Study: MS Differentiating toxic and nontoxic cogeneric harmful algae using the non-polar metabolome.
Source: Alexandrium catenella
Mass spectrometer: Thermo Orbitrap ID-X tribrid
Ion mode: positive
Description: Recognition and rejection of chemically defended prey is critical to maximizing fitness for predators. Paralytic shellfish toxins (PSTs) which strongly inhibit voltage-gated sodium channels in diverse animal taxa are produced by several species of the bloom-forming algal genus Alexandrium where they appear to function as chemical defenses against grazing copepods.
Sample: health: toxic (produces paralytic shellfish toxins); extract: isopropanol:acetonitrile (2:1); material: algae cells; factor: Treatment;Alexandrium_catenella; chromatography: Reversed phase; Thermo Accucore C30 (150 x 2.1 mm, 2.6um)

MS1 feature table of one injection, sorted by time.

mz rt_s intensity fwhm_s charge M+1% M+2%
754.619 278 2.9e6 5 1 55 14
656.525 278 2.1e6 5 1 42 11
638.583 278 1.3e6 5 1 36 13
1134.640 278 6.7e5 5 1 60 32
680.630 278 5.4e5 5 1 50 -
684.556 278 4.7e5 6 1 56 -
772.594 279 1.8e6 5 1 46 -
756.556 279 6.6e5 4 1 65 -
661.480 279 5.0e5 7 1 53 -
797.589 279 1.5e6 4 1 48 12
806.614 279 8.0e5 4 1 45 12
732.556 280 2.3e6 5 1 50 16
760.588 280 8.0e5 4 1 56 13
737.512 280 6.1e5 4 1 55 14
450.467 281 7.7e5 5 1 33 -
649.588 282 3.0e6 4 1 50 11
691.635 282 1.9e6 4 1 45 6
762.573 282 1.5e6 5 1 48 -
705.651 282 9.7e5 4 1 49 11
1138.956 283 2.0e6 4 1 80 34
1230.035 283 1.1e6 3 1 82 37
1208.052 283 8.1e5 3 1 83 39
958.677 283 9.5e5 6 1 64 -
1054.653 284 4.1e6 6 1 78 25
535.433 284 3.4e6 4 1 33 6
1047.877 284 2.6e6 4 1 67 25
391.284 284 1.9e6 49 - - -
530.478 284 9.3e5 3 1 32 -
1028.755 284 9.6e5 6 1 64 24
986.708 284 6.0e5 7 1 81 22
1057.000 284 5.6e5 4 1 58 38
705.517 284 5.4e5 4 2 84 -
1042.771 284 5.1e5 5 1 67 27
843.755 285 8.5e5 6 1 65 -
413.266 285 4.9e5 14 - - -
987.904 285 9.5e5 3 1 85 21
780.576 285 7.4e5 6 1 38 -
788.589 286 1.1e6 6 1 53 -
927.930 286 4.6e5 3 1 63 -
475.460 286 2.2e6 4 1 32 4
526.567 286 1.1e6 4 1 38 -
814.604 286 6.3e5 6 1 64 15
498.536 287 3.2e6 5 1 33 -
993.053 287 1.3e6 3 1 56 20
497.515 287 1.1e6 4 1 35 -
687.496 287 9.3e5 4 1 42 -
936.662 287 7.8e5 4 1 49 -
611.465 287 7.5e5 4 1 45 -
710.572 287 6.2e5 3 1 43 -
682.541 288 3.1e6 5 1 53 15
606.509 288 1.9e6 5 1 44 6
880.666 288 1.1e6 5 1 63 25
806.591 288 8.0e5 7 1 49 -
1583.144 289 1.3e6 2 1 89 50
1203.029 289 8.4e5 3 1 99 41
1217.045 289 4.6e5 2 - - -
1137.906 289 6.1e5 3 1 75 -
1274.915 289 5.0e5 2 - - -
753.569 290 2.8e6 3 1 18 -
706.496 290 6.6e5 6 - - -
632.525 291 4.5e6 6 1 46 12
479.494 291 2.7e6 5 1 41 9
1141.940 291 1.8e6 4 1 73 39
1325.900 291 1.0e6 3 1 71 45
1299.927 291 9.3e5 5 1 80 41
173.448 291 7.7e5 6 - - -
1398.989 291 2.2e6 5 1 94 49
1369.938 291 1.3e6 4 - - -
792.606 291 9.4e5 6 1 60 22
721.507 291 8.6e5 8 - - -
607.391 291 5.3e5 3 1 37 -
722.527 292 1.3e6 7 1 49 -
1385.977 292 5.8e5 4 - - -
711.522 293 1.0e6 7 1 13 -
1294.972 293 6.7e5 4 1 88 60
607.541 293 6.7e5 6 - - -
173.449 293 6.0e5 6 - - -
722.510 293 4.6e5 5 1 56 -
707.492 294 3.0e6 8 - - -
1162.870 296 1.1e6 4 1 73 28
964.666 297 1.1e6 14 1 75 -
984.692 297 9.5e5 4 1 66 18
1054.771 297 8.6e5 5 1 95 30
870.682 298 2.2e6 4 1 55 17
1012.724 298 7.0e5 5 1 63 19
1068.786 298 6.9e5 4 1 83 30
587.465 298 5.3e5 5 1 42 9
786.609 299 2.1e6 5 1 47 14
478.389 299 1.5e6 18 1 35 -
582.509 299 9.8e5 8 1 39 7
791.565 299 4.7e5 4 - - -
479.493 300 2.0e6 6 1 29 7
580.614 300 1.1e6 6 1 43 8
566.598 300 1.6e6 6 1 40 7
413.266 300 7.3e5 20 - - -
969.622 300 5.0e5 11 - - -
770.651 301 5.5e5 5 1 46 13
666.640 301 9.6e5 5 1 42 12
682.541 301 6.9e5 6 1 49 13
992.697 302 5.6e5 13 1 78 25
669.614 302 6.2e5 6 1 49 11
627.567 302 5.3e5 6 1 43 7
802.604 304 1.6e6 6 1 55 15
416.373 304 5.8e5 18 - - -
976.702 304 5.2e5 15 1 81 30
660.556 305 5.7e5 4 1 41 12
953.627 305 4.7e5 16 - - -
632.525 305 3.2e6 6 1 40 9
637.480 305 1.2e6 6 1 51 11
696.650 306 1.7e6 5 1 44 11
828.620 307 9.2e5 6 1 50 17
977.600 309 6.1e5 5 1 65 24
658.541 309 2.9e6 4 1 47 10
436.342 309 1.5e6 19 - - -
663.496 309 8.6e5 5 1 44 -
620.682 309 8.1e5 5 1 46 13
492.405 309 7.4e5 18 1 32 -
686.572 309 5.2e5 4 1 37 -
572.525 310 5.7e5 4 1 41 -
708.512 310 1.0e6 5 1 39 11
946.656 310 7.2e5 11 1 71 -
974.687 310 5.9e5 9 - - -
606.546 310 5.2e5 7 1 36 -
663.454 311 8.8e5 6 1 39 15
1139.809 312 8.0e5 3 1 78 29
892.666 312 5.8e5 9 1 69 -
954.739 312 5.6e5 4 1 63 -
1162.885 312 4.7e5 4 1 72 -
926.708 314 1.2e6 6 1 68 17
869.590 314 4.6e5 12 1 53 -
537.535 315 4.0e6 4 1 30 -
624.640 315 2.1e6 5 1 43 9
638.656 315 1.9e6 5 1 46 9
582.593 315 1.3e6 4 1 38 14
1080.786 315 7.7e5 6 - - -
1134.854 315 6.8e5 6 1 78 35
986.708 315 6.1e5 4 1 73 -
1038.739 315 5.7e5 4 1 64 -
1094.801 315 4.8e5 5 1 102 -
1519.155 315 1.3e6 4 1 89 65
977.600 315 7.5e5 5 1 88 25
1812.356 315 7.1e5 2 1 99 58
1068.668 315 6.2e5 4 1 67 -
335.258 316 8.1e5 4 - - -
684.541 316 7.5e5 4 - - -
313.274 316 6.9e5 4 - - -
637.560 316 6.8e5 5 - - -
1203.971 316 4.0e6 4 1 84 36
591.498 316 2.9e6 5 1 46 11
794.591 316 2.1e6 6 1 47 14
1010.708 316 1.6e6 4 1 62 37
864.635 316 1.2e6 8 1 53 26
1056.807 316 1.2e6 4 1 70 35
173.449 316 5.6e5 6 - - -
1200.019 316 4.6e5 3 - - -
573.488 317 2.3e6 4 1 31 -
1081.789 317 5.5e5 6 1 49 -
173.448 317 5.3e5 6 - - -
784.594 317 4.6e5 3 1 52 -
720.590 317 3.1e6 6 1 40 13
799.604 317 2.1e6 4 1 44 18
636.556 317 1.5e6 5 - - -
522.597 317 6.2e5 4 1 25 -
629.454 317 6.1e5 6 - - -
1815.212 318 2.1e6 4 1 116 104
1501.032 318 7.5e5 3 1 46 -
912.538 319 2.7e6 5 1 40 10
1837.194 319 5.8e5 4 1 160 71
966.682 319 5.7e5 19 1 51 -
982.627 319 4.5e5 4 - - -
908.530 319 3.7e6 4 - - -
1010.658 319 3.1e6 4 1 75 22
931.519 319 3.1e6 4 1 74 21
1088.833 319 2.4e6 4 1 77 27
1522.011 319 1.7e6 3 1 102 66
1818.067 319 8.5e5 3 1 141 105
634.541 320 4.5e6 4 1 47 10
532.439 320 1.5e6 4 1 38 -
560.471 320 1.1e6 4 1 35 -
954.595 320 9.0e5 4 1 83 15
515.413 320 5.6e5 4 - - -
639.496 320 9.1e5 5 1 47 -
848.640 320 6.3e5 7 - - -
1114.849 320 6.2e5 7 1 64 25
1088.707 321 5.6e5 5 1 61 -
564.535 322 5.2e5 4 - - -
952.724 323 7.0e5 5 1 72 21
526.519 324 1.1e6 4 1 37 -
714.521 324 7.7e5 5 1 48 15
679.470 324 6.6e5 6 1 54 -
908.740 324 6.0e5 4 1 53 26
994.771 324 5.2e5 6 1 75 36
929.648 324 5.0e5 4 1 61 -
760.588 324 4.7e5 5 1 46 -
1304.003 324 3.0e6 4 1 87 39
756.635 324 1.1e6 5 1 50 17
924.693 324 1.0e6 6 1 62 -
748.594 324 7.3e5 6 1 35 -
641.514 325 2.8e6 5 1 49 13
313.274 325 2.2e6 5 1 23 -
623.504 325 1.5e6 4 1 42 10
1566.039 325 1.3e6 4 1 129 96
1588.021 325 8.5e5 3 1 99 67
928.534 326 4.8e6 5 1 35 9
907.522 326 4.2e6 5 1 69 11
1850.057 326 2.0e6 4 1 119 101
881.543 326 6.9e5 4 1 64 26
632.525 326 6.0e5 6 1 45 -
970.590 326 5.3e5 4 1 90 38
924.525 326 4.9e6 4 - - -
1026.653 326 2.8e6 5 1 76 25
947.514 326 2.1e6 4 1 67 22
992.697 326 6.4e5 9 1 86 41
795.596 326 4.6e5 4 1 54 23
779.565 327 3.6e6 5 1 52 11
800.625 327 3.5e6 6 1 54 23
923.517 327 9.1e5 6 - - -
1592.055 327 8.4e5 5 1 145 100
868.535 327 8.2e5 4 1 55 28
848.640 327 7.5e5 7 1 74 17
173.449 327 4.7e5 7 - - -
1330.018 327 2.4e6 4 1 87 42
846.624 327 1.4e6 4 1 53 -
936.692 327 6.1e5 4 1 76 -
782.593 327 5.8e5 4 1 51 -
916.703 327 5.8e5 9 - - -
874.656 327 5.6e5 17 1 71 -
667.530 328 2.9e6 5 1 52 12
339.289 328 1.9e6 5 1 20 -
948.671 328 1.0e6 9 1 66 15
649.519 328 9.6e5 5 1 67 -
917.706 328 5.4e5 4 1 41 -
1071.826 328 4.8e5 6 - - -
452.483 328 1.4e6 7 1 37 -
923.553 328 9.1e5 4 1 77 -
886.677 328 5.8e5 4 1 70 -
866.651 328 5.4e5 8 - - -
668.546 328 5.2e5 8 - - -
768.650 328 4.8e5 4 - - -
1351.078 328 4.7e5 4 1 116 50
1356.034 329 2.4e6 4 1 90 46
711.567 329 7.5e5 5 1 48 -
976.703 329 4.6e5 7 - - -
1012.724 330 1.5e6 4 1 70 24
1042.792 330 8.6e5 4 1 58 18
705.486 330 7.5e5 6 1 60 -
810.603 330 3.4e6 5 1 59 18
918.682 330 1.7e6 6 1 55 17
1082.802 330 1.2e6 6 1 71 31
757.499 330 5.7e5 5 1 50 -
1070.823 330 5.1e5 6 - - -
946.713 331 7.1e5 6 1 78 -
1040.755 331 6.3e5 6 1 70 27
889.512 331 5.6e5 6 1 79 -
197.081 331 5.3e5 4 - - -
1281.961 331 5.2e5 4 1 105 49
956.755 331 5.0e5 5 1 78 22
838.634 331 4.7e5 4 1 84 -
638.514 331 2.4e6 4 1 45 11
1096.817 331 8.7e5 5 1 66 27
923.637 331 5.7e5 6 1 69 23
815.559 331 5.3e5 4 1 74 -
615.438 332 1.8e6 5 1 39 7
938.708 332 1.4e6 5 1 61 16
416.373 332 6.0e5 13 - - -
980.755 332 2.0e6 5 1 62 23
910.677 332 1.7e6 6 1 57 21
994.771 332 1.3e6 5 1 64 26
851.568 332 6.3e5 4 1 55 -
915.632 333 4.8e5 5 1 73 26
864.714 335 4.8e5 5 1 59 19
436.342 336 1.5e6 43 - - -
413.266 337 8.9e5 8 1 29 -
1103.940 337 5.3e5 3 1 59 24
563.465 337 9.9e5 5 1 35 -
836.640 338 4.6e5 4 1 68 -
1129.956 338 1.4e6 4 1 72 28
962.011 340 1.1e6 6 - - -
930.679 340 9.1e5 4 1 59 27
808.609 340 6.6e5 6 1 42 12
872.790 340 5.9e5 7 - - -
554.598 340 4.9e5 7 1 40 -
549.488 340 2.5e6 4 1 34 8
1151.016 340 1.5e6 4 1 81 38
657.468 340 7.5e5 6 1 47 -
834.625 340 5.3e5 7 1 51 -
824.661 340 5.1e5 4 1 68 -
339.289 341 5.6e5 4 1 22 -
694.562 341 4.5e5 6 1 46 74
1134.854 341 1.3e6 5 1 98 43
1048.000 341 1.1e6 4 1 73 28
871.786 341 8.1e5 7 - - -
1018.713 341 7.3e5 6 1 76 -
902.687 341 6.4e5 4 1 74 -
612.556 341 6.3e5 6 1 45 -
605.454 341 5.3e5 5 1 40 -
1070.823 341 5.1e5 4 1 53 -
710.572 342 4.6e6 4 1 46 13
1042.792 342 2.0e6 4 1 75 30
526.567 342 1.7e6 7 1 34 -
1069.982 342 9.6e5 5 1 59 -
963.014 342 7.7e5 6 1 34 -
503.491 342 7.5e5 8 1 34 -
892.666 342 4.9e5 5 1 71 -
1064.707 342 3.3e6 4 1 61 19
507.525 342 2.2e6 4 1 35 5
925.569 342 1.0e6 4 1 65 24
715.527 342 9.0e5 5 1 59 -
1162.886 342 4.8e5 4 1 67 25
594.630 343 1.0e6 4 1 45 -
1114.849 343 7.9e5 4 1 60 31
608.645 343 7.2e5 4 1 44 -
720.577 343 6.4e5 7 1 50 20
660.556 343 1.9e6 5 1 49 11
988.724 343 1.2e6 5 1 63 18
1418.127 343 7.3e5 3 1 43 23
974.539 343 6.2e5 3 1 55 -
1330.018 343 5.6e5 3 1 103 48
1140.813 343 5.4e5 5 1 47 -
1072.817 343 4.8e5 6 1 82 48
1058.802 344 1.0e6 4 1 63 31
977.600 344 6.1e5 4 1 51 -
852.518 344 5.5e5 4 1 33 -
665.512 344 5.3e5 3 1 39 -
1417.123 344 5.2e5 3 - - -
1016.755 344 5.4e5 6 1 90 31
766.577 345 2.4e6 7 - - -
936.621 345 2.1e6 4 1 68 25
788.625 345 1.5e6 5 1 55 11
848.640 345 6.4e5 6 1 61 -
938.541 346 1.4e6 4 - - -
950.637 346 1.1e6 5 1 82 21
961.530 346 1.1e6 6 1 72 20
942.549 346 1.1e6 6 1 38 -
912.692 346 6.4e5 5 1 71 16
924.729 346 4.9e6 6 1 62 22
1026.653 346 2.7e6 5 1 91 28
1040.669 346 1.9e6 6 1 78 32
907.522 346 1.5e6 5 1 76 24
982.771 346 8.6e5 5 1 52 21
940.723 346 5.8e5 6 1 60 -
996.786 346 5.0e5 7 1 70 24
920.698 346 4.7e5 10 - - -
767.581 347 1.3e6 7 - - -
794.608 347 7.4e5 7 1 52 -
900.672 347 6.3e5 9 1 69 -
771.533 347 5.6e5 8 1 60 -
893.543 347 4.6e5 5 1 62 23
686.572 347 1.8e6 4 1 49 11
814.641 347 1.4e6 6 1 57 16
736.609 347 5.2e5 4 1 41 19
1038.739 348 4.0e6 5 1 70 29
1122.833 348 3.9e6 4 1 81 30
1066.770 348 3.2e6 5 1 76 29
1043.695 349 1.4e6 4 1 83 32
978.776 350 4.5e5 5 1 73 28
928.703 351 6.5e5 7 1 51 -
758.222 352 4.8e6 5 1 58 37
826.598 352 6.0e5 6 1 52 16
610.541 353 2.0e6 4 1 39 7
615.496 353 1.0e6 4 1 42 7
762.625 353 6.6e5 9 1 46 -
804.671 353 6.1e5 9 1 57 15
739.549 353 4.8e5 6 1 47 14
507.525 353 4.5e5 6 1 40 -
974.539 354 1.2e6 4 1 68 17
734.593 354 9.3e5 8 1 48 13
594.630 354 4.9e5 6 - - -
636.556 356 9.0e5 5 1 46 8
1056.807 357 5.1e5 7 1 65 25
958.771 359 1.4e6 5 1 63 20
972.786 359 8.1e5 5 1 77 20
916.724 359 7.0e5 5 1 69 21
920.697 359 5.5e5 3 - - -
888.693 360 7.0e5 5 1 69 15
1070.823 362 5.6e5 4 1 59 28
951.584 362 2.5e6 4 1 68 18
973.566 362 2.1e6 6 1 80 24
1038.689 362 1.1e6 5 1 73 30
1052.705 362 6.6e5 5 1 80 27
950.577 362 4.8e5 6 - - -
891.527 363 1.5e6 4 1 73 18
1084.838 363 2.2e6 5 1 71 27
943.663 365 2.5e6 6 1 62 22
982.771 365 7.9e5 6 1 61 20
912.693 365 4.6e5 6 1 51 30
994.771 366 5.0e5 6 1 64 -
996.786 366 4.5e5 7 1 71 -
923.637 366 1.1e6 13 - - -
965.719 366 8.4e5 6 1 34 -
897.622 368 6.4e5 13 - - -
568.566 369 8.4e5 5 1 41 9
946.713 369 1.9e6 10 1 75 24
924.641 369 6.9e5 13 - - -
921.701 369 5.5e5 12 1 35 -
892.666 370 1.4e6 17 1 68 20
766.577 370 5.9e5 6 1 58 19
918.682 371 4.4e6 6 1 56 16
852.614 371 1.0e6 4 1 51 21
1268.949 371 8.7e5 3 1 61 40
